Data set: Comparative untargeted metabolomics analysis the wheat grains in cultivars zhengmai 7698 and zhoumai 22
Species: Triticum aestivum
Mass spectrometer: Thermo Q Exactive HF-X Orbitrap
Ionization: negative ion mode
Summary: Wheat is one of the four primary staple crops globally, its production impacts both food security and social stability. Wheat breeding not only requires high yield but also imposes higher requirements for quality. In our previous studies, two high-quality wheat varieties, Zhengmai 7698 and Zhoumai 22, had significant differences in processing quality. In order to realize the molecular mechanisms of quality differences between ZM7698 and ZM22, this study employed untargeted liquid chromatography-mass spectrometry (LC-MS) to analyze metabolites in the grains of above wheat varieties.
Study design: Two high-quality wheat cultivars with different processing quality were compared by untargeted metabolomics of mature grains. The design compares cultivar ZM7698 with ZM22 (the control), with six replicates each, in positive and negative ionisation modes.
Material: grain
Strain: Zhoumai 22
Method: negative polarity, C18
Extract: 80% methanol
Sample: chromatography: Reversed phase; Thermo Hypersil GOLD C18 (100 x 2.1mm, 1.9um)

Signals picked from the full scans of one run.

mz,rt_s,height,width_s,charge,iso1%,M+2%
206.0818,327,1.8e6,3,-,-,-
221.0453,327,1.7e6,3,-,-,-
409.1721,327,1.6e6,6,-,-,-
209.0453,327,1.6e6,13,-,-,-
561.2194,327,1.6e6,8,-,-,-
609.2397,327,1.5e6,3,-,-,-
807.3099,327,1.4e6,3,-,-,-
535.1451,327,1.3e6,15,-,-,-
595.2039,327,8.9e6,6,1,30,-
385.1868,327,4.9e6,6,-,-,-
208.9837,327,4.1e6,18,-,-,-
363.1667,327,3.2e6,6,-,-,-
131.0702,327,3.0e6,5,-,-,-
577.1926,327,2.5e6,5,-,-,-
115.0389,327,2.3e6,5,-,-,-
272.9805,327,2.0e6,23,-,-,-
457.1928,327,1.4e6,3,-,-,-
315.1074,327,1.4e6,5,-,-,-
509.1307,327,1.4e6,3,-,-,-
212.9976,328,7.4e6,15,-,-,-
323.1257,328,7.3e6,3,1,16,-
434.1070,328,7.1e6,4,1,22,-
159.0655,328,5.9e6,5,-,-,-
142.9916,328,5.6e6,32,-,-,-
579.2093,328,4.9e6,5,1,35,-
590.2097,328,3.5e6,4,1,34,-
142.0652,328,3.0e6,4,-,-,-
250.0720,328,3.0e6,3,-,-,-
227.0923,328,2.8e6,6,-,-,-
236.9988,328,2.3e6,33,-,-,-
611.2566,328,2.2e6,6,-,-,-
554.1784,328,2.2e6,5,-,-,-
429.0992,328,2.2e6,6,-,-,-
437.1432,328,2.2e6,6,-,-,-
467.1772,328,2.1e6,8,-,-,-
511.2397,328,2.1e6,10,-,-,-
385.0930,328,2.0e6,5,-,-,-
799.2325,328,1.8e6,3,-,-,-
205.1229,328,1.6e6,8,-,-,-
529.0970,328,1.6e6,2,-,-,-
183.0067,328,1.5e6,39,-,-,-
265.0304,328,1.4e6,6,-,-,-
789.2593,328,1.4e6,5,-,-,-
471.1868,328,1.4e6,4,-,-,-
226.9945,328,9.8e6,20,-,-,-
427.1975,328,8.7e6,7,1,21,-
473.2033,328,4.0e6,11,-,-,-
570.1734,328,3.9e6,6,1,41,-
491.1933,328,3.7e6,6,-,-,-
481.1383,328,3.3e6,5,-,-,-
465.1981,328,3.0e6,12,-,-,-
443.1566,328,2.8e6,6,-,-,-
200.9973,328,2.6e6,67,-,-,-
537.1613,328,2.4e6,6,-,-,-
759.2518,328,2.3e6,8,1,43,-
721.2372,328,2.1e6,5,-,-,-
753.2263,328,2.1e6,14,-,-,-
377.0991,328,2.0e6,4,-,-,-
733.1994,328,2.0e6,9,-,-,-
313.0315,328,1.8e6,32,-,-,-
267.0874,328,1.7e6,10,-,-,-
1317.4059,328,1.7e6,3,-,-,-
402.1315,328,1.6e6,3,-,-,-
1347.4209,328,1.5e6,3,-,-,-
791.2757,328,1.4e6,3,-,-,-
729.2412,328,1.3e6,5,-,-,-
433.2089,329,8.7e6,13,1,23,-
281.1397,329,5.1e6,5,-,-,-
521.2036,329,4.2e6,8,1,37,-
609.1474,329,2.8e6,4,-,-,-
445.1389,329,2.5e6,5,-,-,-
591.2316,329,2.1e6,5,-,-,-
663.2504,329,1.8e6,3,-,-,-
292.9893,329,1.3e6,12,-,-,-
164.9961,329,3.7e6,49,-,-,-
334.1509,329,3.4e6,5,-,-,-
479.1226,329,2.9e6,5,-,-,-
507.1509,329,2.3e6,5,-,-,-
503.1575,329,2.3e6,9,-,-,-
203.0127,329,1.6e6,33,-,-,-
249.0616,330,6.9e6,5,-,-,-
152.9960,330,5.1e6,53,-,-,-
383.1138,330,2.8e6,5,-,-,-
359.1502,330,2.8e6,9,-,-,-
357.1555,330,2.6e6,9,-,-,-
215.0131,330,2.1e6,35,-,-,-
407.2536,330,2.0e6,8,-,-,-
281.0252,330,2.0e6,36,-,-,-
487.1053,330,2.0e6,4,-,-,-
425.2662,330,1.9e6,28,-,-,-
933.3061,330,1.7e6,6,-,-,-
565.1578,330,1.4e6,3,-,-,-
391.2595,330,1.3e6,8,-,-,-
237.0807,330,1.3e6,2,-,-,-
297.1013,330,1.3e6,3,-,-,-
241.0103,331,8.6e6,24,-,-,-
267.0723,331,6.8e6,4,-,-,-
637.1784,331,6.2e6,4,1,25,-
501.1615,331,4.7e6,10,-,-,-
225.1130,331,4.1e6,5,-,-,-
